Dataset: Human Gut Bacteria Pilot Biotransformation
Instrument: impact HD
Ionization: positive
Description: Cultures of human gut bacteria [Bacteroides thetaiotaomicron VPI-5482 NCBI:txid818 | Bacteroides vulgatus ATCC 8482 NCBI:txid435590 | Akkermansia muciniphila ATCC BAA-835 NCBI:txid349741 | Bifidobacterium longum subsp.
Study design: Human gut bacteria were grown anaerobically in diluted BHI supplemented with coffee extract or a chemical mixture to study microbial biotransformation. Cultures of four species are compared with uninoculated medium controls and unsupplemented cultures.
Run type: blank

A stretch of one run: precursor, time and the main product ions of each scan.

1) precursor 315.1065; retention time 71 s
98.926/0.11,
104.985/0.42,
116.940/0.06,
134.955/0.04,
149.021/1.00,
150.026/0.09,
150.932/0.02,
152.969/0.06,
173.926/0.02,
194.970/0.07,
208.929/0.02,
209.956/0.02,
212.982/0.06,
233.048/0.03,
292.967/0.13

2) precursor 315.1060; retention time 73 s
98.926/0.07,
104.985/0.53,
105.986/0.03,
116.941/0.07,
134.953/0.09,
149.021/1.00,
150.024/0.09,
152.969/0.14,
176.955/0.04,
194.968/0.08,
212.983/0.06,
214.995/0.03,
274.957/0.05,
292.968/0.08

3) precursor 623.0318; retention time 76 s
289.926/0.05,
331.938/0.08,
351.945/0.05,
353.943/0.04,
393.960/0.15,
413.967/0.10,
415.963/0.12,
455.980/0.14,
457.976/0.05,
475.987/0.17,
477.983/0.30,
540.003/0.76,
541.006/0.09,
558.014/0.27,
623.032/1.00

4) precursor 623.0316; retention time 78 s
289.923/0.05,
331.939/0.08,
351.946/0.07,
353.941/0.04,
393.960/0.13,
413.968/0.10,
415.963/0.11,
455.979/0.15,
457.976/0.04,
475.986/0.17,
477.983/0.30,
540.003/0.77,
541.005/0.09,
558.014/0.29,
623.032/1.00

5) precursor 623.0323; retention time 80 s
289.923/0.04,
331.938/0.08,
351.946/0.06,
353.941/0.04,
393.960/0.17,
413.967/0.11,
415.964/0.10,
455.980/0.15,
457.976/0.04,
475.987/0.17,
477.983/0.30,
478.982/0.04,
540.003/0.81,
541.006/0.09,
558.014/0.29,
623.032/1.00

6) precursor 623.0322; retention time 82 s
289.923/0.05,
331.939/0.09,
351.945/0.07,
353.943/0.04,
393.960/0.16,
413.968/0.11,
415.963/0.11,
455.980/0.15,
457.977/0.04,
475.988/0.16,
477.983/0.29,
540.004/0.79,
541.005/0.09,
558.015/0.29,
623.033/1.00

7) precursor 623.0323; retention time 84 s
289.924/0.04,
331.938/0.08,
351.946/0.06,
353.942/0.04,
393.960/0.15,
413.969/0.10,
415.964/0.10,
455.981/0.13,
457.976/0.05,
475.987/0.16,
477.983/0.30,
478.979/0.04,
540.004/0.76,
541.006/0.09,
558.015/0.28,
623.032/1.00

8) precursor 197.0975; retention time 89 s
70.899/0.04,
71.894/0.04,
72.880/0.04,
83.006/0.04,
90.895/0.11,
98.925/1.00,
108.992/0.05,
110.024/0.18,
116.940/0.69,
122.998/0.17,
132.917/0.20,
134.955/0.65,
138.025/0.86,
139.028/0.08,
142.915/0.05,
150.931/0.44,
152.969/0.48,
154.038/0.06,
168.947/0.07,
173.954/0.05,
176.947/0.06,
195.057/0.25

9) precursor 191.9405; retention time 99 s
83.006/0.07,
90.896/0.08,
110.025/0.32,
122.998/0.10,
130.958/0.09,
132.918/0.05,
136.021/0.05,
138.024/1.00,
142.911/0.05,
148.976/0.06,
150.931/0.28,
167.123/0.06,
168.945/0.06,
168.991/0.04

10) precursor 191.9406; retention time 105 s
72.882/0.05,
83.005/0.18,
98.925/0.09,
110.024/0.27,
116.937/0.07,
122.997/0.10,
130.961/0.07,
132.914/0.21,
134.954/0.09,
138.025/1.00,
150.931/0.30,
152.967/0.07

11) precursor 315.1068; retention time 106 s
98.925/0.06,
101.902/0.02,
104.985/0.24,
105.990/0.02,
116.942/0.08,
119.039/0.02,
134.953/0.03,
149.021/1.00,
150.024/0.07,
152.970/0.02,
176.955/0.04,
194.969/0.10,
198.962/0.02,
212.985/0.05,
218.996/0.02,
231.064/0.02,
273.075/0.02,
274.954/0.02,
292.969/0.09

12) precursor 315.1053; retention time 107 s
98.925/0.12,
104.985/0.38,
105.989/0.05,
116.940/0.13,
134.955/0.04,
149.021/1.00,
150.024/0.09,
151.027/0.02,
152.967/0.06,
155.950/0.02,
194.968/0.04,
210.953/0.02,
212.982/0.04,
215.956/0.02,
233.049/0.02,
251.054/0.02,
274.956/0.03,
292.965/0.06

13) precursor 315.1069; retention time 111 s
91.002/0.02,
98.926/0.11,
104.985/0.25,
116.939/0.07,
134.954/0.07,
149.021/1.00,
150.024/0.13,
151.984/0.02,
152.971/0.03,
176.956/0.02,
190.927/0.02,
194.969/0.13,
197.946/0.02,
215.959/0.02,
233.043/0.02,
250.947/0.02,
274.956/0.05,
292.969/0.07

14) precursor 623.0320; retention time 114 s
289.924/0.05,
331.939/0.07,
351.946/0.06,
393.961/0.17,
413.967/0.10,
415.963/0.11,
455.979/0.13,
457.977/0.05,
475.987/0.18,
477.983/0.27,
540.003/0.81,
541.005/0.09,
558.014/0.25,
559.017/0.04,
623.032/1.00

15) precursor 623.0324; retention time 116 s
289.924/0.06,
331.938/0.08,
351.945/0.06,
393.960/0.16,
413.968/0.11,
415.963/0.10,
455.980/0.14,
457.975/0.05,
475.988/0.18,
477.983/0.33,
478.982/0.04,
540.003/0.79,
541.005/0.08,
558.014/0.29,
623.032/1.00

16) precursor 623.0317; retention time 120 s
289.924/0.05,
331.938/0.08,
351.947/0.07,
353.940/0.04,
393.960/0.16,
413.967/0.10,
415.963/0.10,
455.980/0.14,
457.977/0.04,
475.988/0.18,
477.983/0.29,
540.003/0.80,
541.004/0.09,
558.013/0.29,
623.032/1.00

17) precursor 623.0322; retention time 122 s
289.924/0.04,
331.939/0.08,
351.947/0.06,
393.959/0.17,
413.967/0.10,
415.964/0.11,
455.981/0.16,
457.976/0.05,
475.988/0.17,
477.983/0.30,
478.981/0.04,
540.003/0.84,
541.005/0.09,
558.014/0.30,
623.032/1.00

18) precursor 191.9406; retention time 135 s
83.006/0.09,
98.925/0.09,
108.868/0.07,
110.023/0.27,
130.920/0.06,
132.917/0.07,
137.051/0.05,
138.025/1.00,
148.932/0.12,
150.931/0.20

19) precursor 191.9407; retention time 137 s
72.879/0.10,
83.006/0.14,
90.896/0.08,
105.023/0.06,
107.001/0.05,
108.909/0.07,
110.025/0.27,
116.940/0.09,
122.998/0.12,
130.922/0.05,
130.959/0.05,
132.915/0.13,
138.025/1.00,
138.978/0.05,
148.933/0.05,
150.930/0.22,
151.940/0.05,
168.949/0.05,
169.001/0.10

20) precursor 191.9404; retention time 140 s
72.879/0.05,
83.006/0.05,
98.925/0.06,
101.897/0.05,
105.022/0.05,
110.023/0.21,
116.940/0.06,
122.999/0.21,
132.915/0.15,
135.003/0.06,
138.025/1.00,
148.935/0.06,
150.931/0.21,
152.953/0.05,
168.999/0.05

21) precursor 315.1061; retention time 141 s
98.925/0.12,
104.985/0.41,
105.987/0.03,
116.940/0.11,
134.957/0.04,
149.021/1.00,
150.024/0.06,
151.028/0.02,
152.969/0.06,
173.011/0.02,
176.957/0.02,
179.933/0.02,
194.970/0.06,
212.984/0.03,
216.985/0.02,
233.052/0.02,
252.944/0.02,
256.941/0.02,
271.035/0.02,
274.955/0.03,
292.968/0.08,
293.973/0.02

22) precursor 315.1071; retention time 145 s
84.974/0.03,
98.925/0.11,
104.985/0.43,
110.027/0.02,
116.940/0.12,
134.954/0.08,
149.021/1.00,
150.025/0.17,
150.933/0.02,
152.967/0.04,
172.910/0.04,
186.965/0.02,
194.969/0.11,
208.928/0.03,
212.984/0.07,
214.958/0.02,
214.984/0.03,
226.941/0.08,
231.036/0.02,
261.077/0.02,
274.953/0.03,
292.965/0.08

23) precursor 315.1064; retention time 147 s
97.014/0.03,
98.926/0.11,
104.985/0.42,
110.023/0.07,
116.941/0.07,
134.955/0.06,
149.021/1.00,
150.024/0.09,
150.940/0.02,
152.969/0.05,
156.040/0.03,
158.997/0.02,
184.924/0.02,
194.969/0.05,
202.935/0.02,
212.976/0.04,
213.006/0.03,
214.997/0.04,
215.956/0.02,
226.937/0.03,
274.955/0.03,
292.970/0.04

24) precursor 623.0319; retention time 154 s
289.924/0.05,
331.938/0.09,
351.947/0.05,
353.941/0.04,
393.960/0.17,
413.967/0.10,
415.963/0.10,
455.981/0.14,
457.977/0.04,
475.987/0.17,
477.984/0.31,
478.983/0.04,
540.002/0.81,
541.006/0.10,
558.014/0.27,
623.032/1.00

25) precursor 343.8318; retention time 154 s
70.006/0.23,
84.027/0.13,
104.984/0.19,
110.023/1.00,
120.037/0.28,
129.058/0.16,
130.044/0.18,
147.075/0.11,
155.055/0.13,
163.041/0.46,
175.068/0.13,
217.105/0.17,
229.127/0.13,
231.096/0.08,
235.106/0.08,
240.105/0.22,
244.142/0.43,
245.144/0.16,
266.139/0.16,
274.133/0.15,
313.166/0.10,
341.166/0.19

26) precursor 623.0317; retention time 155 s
289.923/0.04,
331.939/0.08,
351.946/0.06,
393.960/0.14,
413.968/0.10,
415.963/0.10,
455.980/0.14,
457.976/0.05,
475.988/0.16,
477.983/0.31,
540.003/0.79,
541.005/0.09,
558.014/0.28,
623.032/1.00

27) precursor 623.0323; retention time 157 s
289.924/0.04,
331.938/0.09,
351.946/0.06,
353.941/0.04,
393.960/0.15,
413.966/0.11,
415.962/0.12,
455.980/0.15,
457.975/0.05,
475.988/0.15,
477.984/0.31,
540.003/0.81,
541.006/0.10,
558.015/0.29,
623.032/1.00

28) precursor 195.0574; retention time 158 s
68.987/0.03,
72.879/0.03,
83.005/0.09,
84.008/0.02,
105.021/0.02,
108.909/0.02,
108.992/0.08,
110.024/0.27,
111.027/0.02,
111.939/0.03,
116.945/0.03,
122.997/0.15,
124.004/0.02,
132.915/0.07,
138.025/1.00,
139.027/0.06,
150.932/0.19,
156.979/0.02,
168.947/0.05,
173.952/0.02,
190.991/0.02,
195.057/0.39

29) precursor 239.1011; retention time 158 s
84.028/0.04,
98.925/0.98,
101.901/0.07,
110.023/0.16,
116.940/1.00,
117.944/0.06,
134.955/0.81,
135.044/0.06,
135.957/0.07,
139.962/0.07,
152.969/0.66,
157.977/0.09,
168.947/0.11,
170.981/0.06,
172.944/0.04,
175.991/0.05,
176.978/0.07,
186.964/0.11,
194.971/0.06,
194.985/0.08,
204.977/0.06,
214.995/0.09

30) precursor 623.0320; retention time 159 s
289.925/0.04,
291.920/0.04,
331.937/0.09,
351.947/0.09,
353.940/0.04,
373.951/0.04,
393.960/0.16,
413.968/0.10,
415.963/0.10,
455.980/0.15,
457.978/0.05,
475.987/0.19,
477.984/0.30,
478.983/0.04,
540.003/0.81,
541.007/0.10,
558.014/0.30,
623.032/1.00

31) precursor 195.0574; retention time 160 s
68.984/0.02,
70.898/0.02,
72.879/0.04,
83.007/0.06,
90.896/0.03,
95.036/0.02,
108.994/0.03,
110.023/0.27,
119.041/0.02,
122.998/0.07,
123.036/0.03,
132.917/0.13,
138.025/1.00,
139.028/0.06,
142.913/0.03,
148.936/0.02,
150.930/0.15,
154.032/0.02,
168.948/0.02,
173.949/0.03,
186.966/0.03,
195.057/0.34

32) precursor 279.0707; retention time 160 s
91.998/0.20,
95.009/0.07,
98.925/0.06,
107.997/0.60,
109.000/0.04,
110.013/0.05,
116.940/0.03,
122.028/0.11,
123.035/0.06,
124.043/1.00,
125.045/0.06,
134.955/0.05,
152.969/0.04,
155.974/0.54,
156.978/0.05,
186.002/0.11,
194.983/0.04,
204.015/0.79,
205.018/0.04,
206.012/0.04,
213.085/0.20,
279.072/0.17

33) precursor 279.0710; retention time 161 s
91.998/0.19,
93.003/0.03,
95.009/0.04,
107.996/0.61,
109.000/0.03,
110.013/0.06,
116.939/0.02,
122.027/0.08,
123.034/0.04,
124.043/1.00,
125.028/0.04,
125.046/0.06,
134.954/0.03,
155.974/0.47,
156.977/0.03,
186.001/0.09,
204.014/0.64,
205.017/0.05,
206.011/0.03,
213.085/0.20,
214.088/0.03,
279.071/0.13

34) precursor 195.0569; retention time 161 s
68.986/0.03,
70.007/0.04,
70.897/0.02,
72.881/0.04,
83.006/0.05,
84.008/0.02,
90.896/0.02,
91.005/0.04,
94.960/0.02,
108.992/0.05,
110.024/0.32,
111.026/0.06,
122.999/0.12,
130.958/0.02,
132.917/0.07,
138.025/1.00,
139.029/0.03,
150.931/0.19,
154.029/0.02,
168.946/0.08,
173.950/0.04,
195.056/0.46

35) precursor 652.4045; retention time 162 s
70.007/0.03,
129.059/0.01,
147.037/0.08,
169.099/0.11,
170.104/0.02,
185.132/0.08,
197.098/0.10,
198.101/0.02,
211.117/0.02,
213.131/0.11,
227.079/0.02,
244.105/1.00,
245.109/0.12,
246.109/0.02,
310.196/0.14,
311.200/0.02,
337.090/0.05,
381.275/0.03,
409.269/0.04,
440.244/0.11,
441.247/0.03,
652.404/0.02

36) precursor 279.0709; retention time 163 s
91.997/0.21,
93.004/0.04,
95.010/0.04,
95.994/0.03,
98.925/0.04,
107.996/0.65,
109.001/0.04,
110.013/0.06,
116.941/0.03,
122.027/0.07,
123.035/0.04,
124.043/1.00,
125.029/0.04,
125.046/0.07,
155.974/0.45,
156.977/0.04,
186.002/0.08,
204.014/0.61,
205.017/0.06,
206.011/0.03,
213.085/0.20,
279.072/0.11

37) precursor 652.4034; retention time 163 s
70.006/0.03,
147.037/0.10,
169.099/0.14,
185.133/0.06,
197.098/0.13,
198.101/0.02,
213.132/0.13,
214.137/0.02,
227.076/0.03,
244.105/1.00,
245.109/0.13,
246.111/0.02,
310.195/0.13,
311.198/0.02,
337.090/0.05,
343.184/0.02,
381.279/0.03,
409.270/0.05,
410.273/0.01,
440.244/0.17,
441.244/0.04,
652.403/0.03

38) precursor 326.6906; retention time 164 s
70.007/0.22,
72.023/0.18,
86.043/0.21,
110.025/0.06,
120.037/0.05,
129.059/0.05,
130.008/0.30,
131.011/0.05,
147.038/0.52,
148.041/0.06,
169.098/0.41,
183.117/0.09,
185.133/0.35,
186.136/0.05,
197.097/0.17,
211.112/0.10,
213.132/0.19,
227.074/0.13,
244.105/1.00,
245.108/0.10,
282.198/0.05,
310.195/0.07

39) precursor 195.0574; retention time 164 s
80.989/0.02,
81.996/0.03,
83.006/0.06,
88.918/0.03,
90.896/0.03,
94.956/0.02,
108.006/0.03,
109.015/0.02,
110.024/0.25,
111.008/0.02,
111.025/0.03,
111.939/0.04,
122.999/0.06,
132.915/0.10,
134.957/0.02,
135.001/0.03,
138.025/1.00,
139.025/0.03,
150.931/0.11,
166.948/0.02,
168.947/0.05,
195.057/0.25

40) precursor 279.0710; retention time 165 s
91.998/0.24,
95.009/0.04,
98.925/0.23,
107.997/0.73,
109.001/0.04,
110.012/0.06,
110.024/0.05,
116.940/0.14,
122.026/0.09,
123.033/0.04,
124.043/1.00,
125.030/0.05,
125.046/0.10,
134.955/0.16,
152.970/0.10,
155.974/0.45,
185.999/0.09,
194.985/0.05,
204.015/0.70,
213.086/0.21,
214.091/0.05,
279.069/0.14

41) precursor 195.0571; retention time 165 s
68.986/0.03,
83.007/0.08,
90.898/0.02,
98.011/0.02,
110.024/0.22,
111.936/0.02,
116.940/0.04,
122.998/0.18,
132.917/0.12,
134.956/0.03,
138.025/1.00,
139.029/0.05,
146.992/0.02,
148.935/0.02,
150.930/0.13,
151.036/0.02,
154.040/0.03,
155.939/0.02,
168.942/0.04,
170.963/0.02,
186.959/0.02,
195.056/0.28

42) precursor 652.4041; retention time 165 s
70.006/0.06,
102.006/0.02,
127.047/0.03,
129.061/0.03,
147.039/0.11,
169.099/0.21,
185.134/0.06,
197.097/0.06,
211.113/0.03,
213.132/0.17,
235.093/0.03,
244.105/1.00,
245.107/0.13,
310.194/0.14,
311.197/0.02,
337.088/0.16,
381.280/0.03,
409.273/0.07,
440.243/0.15,
441.247/0.05,
553.336/0.02,
652.399/0.03

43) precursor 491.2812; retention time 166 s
70.006/0.20,
81.013/0.03,
86.043/0.10,
110.023/0.10,
115.040/0.06,
120.036/0.04,
129.059/0.07,
136.034/0.44,
137.038/0.07,
155.044/0.04,
156.039/0.06,
167.079/0.03,
171.044/0.04,
171.083/0.03,
183.113/0.03,
207.028/0.04,
215.012/0.03,
229.128/1.00,
230.130/0.24,
235.118/0.21,
266.121/0.03,
477.974/0.03

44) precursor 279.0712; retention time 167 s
91.998/0.20,
93.004/0.03,
95.009/0.03,
98.925/0.14,
107.996/0.64,
109.003/0.05,
110.013/0.04,
116.939/0.10,
122.028/0.09,
123.037/0.05,
124.043/1.00,
125.028/0.03,
125.047/0.08,
134.955/0.08,
152.969/0.04,
155.974/0.45,
156.977/0.05,
186.002/0.07,
204.015/0.64,
205.018/0.08,
213.086/0.19,
279.073/0.12

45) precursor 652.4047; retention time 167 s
70.005/0.09,
72.025/0.04,
86.043/0.07,
110.022/0.07,
129.059/0.06,
147.037/0.11,
155.042/0.07,
156.036/0.05,
169.099/0.22,
185.133/0.10,
197.099/0.11,
213.133/0.19,
227.082/0.05,
244.106/1.00,
245.106/0.23,
246.111/0.04,
310.196/0.17,
311.199/0.07,
314.155/0.08,
337.091/0.38,
338.094/0.08,
440.245/0.17

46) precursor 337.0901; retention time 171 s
70.006/0.29,
84.027/0.20,
86.044/0.10,
92.994/0.09,
98.925/0.10,
110.024/1.00,
120.037/0.22,
129.058/0.09,
130.047/0.12,
134.952/0.11,
147.074/0.17,
156.038/0.09,
182.076/0.11,
215.957/0.11,
226.939/0.08,
231.091/0.09,
244.142/0.33,
254.128/0.10,
266.137/0.17,
292.967/0.28,
313.171/0.08,
337.091/0.19

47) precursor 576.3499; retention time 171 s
70.006/0.08,
110.024/0.43,
116.024/0.16,
136.033/0.05,
178.101/0.15,
183.116/0.59,
184.119/0.07,
206.098/0.08,
211.115/0.67,
212.120/0.15,
223.129/1.00,
224.132/0.15,
229.128/0.09,
251.127/0.71,
252.131/0.14,
314.154/0.05,
324.215/0.05,
326.192/0.48,
327.197/0.08,
461.285/0.12,
462.284/0.07,
576.350/0.22

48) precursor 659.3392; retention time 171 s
70.005/0.08,
110.024/0.06,
120.034/0.06,
129.059/0.09,
143.077/0.06,
155.045/0.05,
156.042/0.06,
169.059/0.05,
171.077/0.10,
181.064/0.04,
217.103/0.22,
228.073/0.07,
245.090/1.00,
246.094/0.13,
268.142/0.13,
316.146/0.05,
329.076/0.05,
343.171/0.05,
387.228/0.05,
392.179/0.05,
489.230/0.22,
490.226/0.09

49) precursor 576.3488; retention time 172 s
70.006/0.07,
86.043/0.05,
110.024/0.45,
116.025/0.13,
138.025/0.10,
178.100/0.18,
183.117/0.64,
184.121/0.08,
206.100/0.05,
211.116/0.76,
212.119/0.11,
223.129/1.00,
224.131/0.18,
229.128/0.15,
251.127/0.96,
252.130/0.15,
326.192/0.45,
327.193/0.08,
439.283/0.05,
461.280/0.15,
462.281/0.05,
576.350/0.19

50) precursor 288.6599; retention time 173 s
70.006/0.22,
86.043/0.12,
95.009/0.05,
104.987/0.02,
110.024/1.00,
111.027/0.04,
116.025/0.36,
117.026/0.04,
129.060/0.03,
138.025/0.06,
154.982/0.02,
170.980/0.04,
178.101/0.39,
179.104/0.03,
181.076/0.02,
183.118/0.04,
206.100/0.07,
223.129/0.70,
224.132/0.13,
234.101/0.04,
247.056/0.02,
251.128/0.42

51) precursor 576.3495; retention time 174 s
70.006/0.05,
110.024/0.36,
116.024/0.13,
138.026/0.08,
178.100/0.16,
183.117/0.60,
184.121/0.07,
206.098/0.04,
211.116/0.67,
212.119/0.09,
223.128/1.00,
224.131/0.11,
229.129/0.12,
251.127/0.81,
252.131/0.10,
324.210/0.03,
326.192/0.36,
327.193/0.09,
433.284/0.04,
439.283/0.05,
461.280/0.13,
576.351/0.18

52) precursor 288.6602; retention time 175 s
70.006/0.13,
84.026/0.02,
86.043/0.08,
92.995/0.02,
95.008/0.02,
110.024/1.00,
111.027/0.05,
116.025/0.36,
117.028/0.02,
129.060/0.03,
138.025/0.05,
152.967/0.02,
170.978/0.05,
178.100/0.34,
179.103/0.04,
182.976/0.02,
183.116/0.03,
206.101/0.03,
223.128/0.74,
224.133/0.06,
251.127/0.34,
252.128/0.06

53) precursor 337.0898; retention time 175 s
70.007/0.26,
83.993/0.06,
84.027/0.12,
110.024/1.00,
120.036/0.12,
129.060/0.18,
130.044/0.10,
147.073/0.21,
151.039/0.05,
155.052/0.10,
167.051/0.06,
197.945/0.05,
215.100/0.06,
217.101/0.06,
226.941/0.08,
231.098/0.06,
244.141/0.29,
248.126/0.10,
249.111/0.06,
274.953/0.11,
292.967/0.13,
337.091/0.13

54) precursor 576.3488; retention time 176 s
70.006/0.06,
86.043/0.05,
110.024/0.47,
116.025/0.15,
138.026/0.11,
178.099/0.15,
183.117/0.58,
184.122/0.07,
206.099/0.06,
211.116/0.71,
212.119/0.14,
223.129/1.00,
224.132/0.13,
229.129/0.13,
251.127/0.89,
252.132/0.12,
324.212/0.04,
326.193/0.35,
327.195/0.10,
461.281/0.16,
462.283/0.06,
576.352/0.21

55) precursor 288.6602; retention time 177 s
70.008/0.20,
84.026/0.08,
86.042/0.06,
95.004/0.05,
110.024/1.00,
116.025/0.31,
127.038/0.07,
129.060/0.11,
138.026/0.09,
147.080/0.05,
154.980/0.05,
170.979/0.12,
178.101/0.39,
179.102/0.05,
202.077/0.04,
211.117/0.06,
223.129/0.67,
224.133/0.08,
235.098/0.04,
245.054/0.04,
251.126/0.36,
252.130/0.05

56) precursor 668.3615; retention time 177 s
70.007/0.11,
120.036/0.11,
129.059/0.09,
167.045/0.09,
184.078/0.15,
195.046/0.08,
199.078/0.08,
201.092/0.11,
212.076/0.53,
213.078/0.15,
229.128/1.00,
230.132/0.23,
244.105/0.10,
309.135/0.08,
326.157/0.09,
327.151/0.05,
341.174/0.08,
343.182/0.14,
377.204/0.08,
423.215/0.06,
440.240/0.55,
441.244/0.10

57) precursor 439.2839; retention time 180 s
70.007/0.36,
71.012/0.08,
86.043/0.34,
110.025/0.17,
116.025/0.25,
120.038/0.15,
129.058/0.17,
156.041/0.11,
183.117/0.94,
184.122/0.14,
195.058/0.08,
197.036/0.08,
211.116/1.00,
212.116/0.08,
213.054/0.08,
219.072/0.09,
229.128/0.21,
246.140/0.08,
293.115/0.12,
324.212/0.13,
326.188/0.13,
439.286/0.15

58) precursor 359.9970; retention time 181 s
70.007/0.27,
84.026/0.32,
86.042/0.25,
104.985/0.21,
110.024/0.71,
113.017/0.21,
120.038/0.17,
129.057/0.34,
141.059/0.19,
151.035/0.22,
156.040/0.29,
163.040/0.58,
179.076/0.18,
207.079/0.26,
211.103/0.18,
221.062/0.19,
231.100/0.19,
257.086/0.20,
274.956/0.25,
292.967/1.00,
299.097/0.17,
323.163/0.18

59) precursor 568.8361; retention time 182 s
70.006/0.08,
86.045/0.06,
115.041/0.02,
129.060/0.07,
133.018/0.06,
197.098/0.02,
198.093/0.03,
212.075/0.02,
213.059/0.10,
226.093/0.15,
230.088/1.00,
231.090/0.13,
243.111/0.04,
329.164/0.03,
337.094/0.04,
339.186/0.10,
356.209/0.02,
468.239/0.20,
469.243/0.05,
485.267/0.02,
566.363/0.02,
567.313/0.02

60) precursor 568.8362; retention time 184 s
70.007/0.14,
86.042/0.04,
116.026/0.04,
120.035/0.06,
129.059/0.12,
133.017/0.06,
183.118/0.04,
213.059/0.09,
226.093/0.17,
229.130/0.04,
230.089/1.00,
231.077/0.09,
231.093/0.13,
243.112/0.05,
284.101/0.04,
323.132/0.04,
337.090/0.06,
338.092/0.04,
339.189/0.12,
468.238/0.21,
469.239/0.06,
553.335/0.04

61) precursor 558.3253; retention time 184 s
70.006/0.12,
86.043/0.05,
110.023/0.06,
116.027/0.05,
120.035/0.06,
126.016/0.05,
129.059/0.11,
136.035/0.05,
155.041/0.05,
166.050/0.06,
167.082/0.06,
171.116/0.08,
185.132/0.04,
199.111/0.06,
200.109/0.04,
245.102/0.05,
263.117/0.96,
264.122/0.12,
265.125/0.04,
360.180/1.00,
361.182/0.24,
362.182/0.05

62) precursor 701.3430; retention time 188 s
86.043/0.17,
120.036/0.27,
129.058/0.12,
195.080/0.13,
212.112/0.21,
216.071/0.15,
245.104/0.12,
296.143/0.13,
323.155/0.30,
331.146/0.44,
332.149/0.13,
341.161/0.14,
388.159/0.34,
397.175/0.12,
410.205/0.14,
411.188/0.18,
413.152/0.18,
428.206/1.00,
429.207/0.15,
493.240/0.18,
542.260/0.39,
631.810/0.17

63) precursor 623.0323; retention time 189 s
289.923/0.05,
331.939/0.08,
351.947/0.07,
353.942/0.04,
393.960/0.17,
413.969/0.12,
415.964/0.11,
455.981/0.15,
457.977/0.05,
475.987/0.17,
477.983/0.31,
540.003/0.80,
541.005/0.09,
558.014/0.28,
623.032/1.00
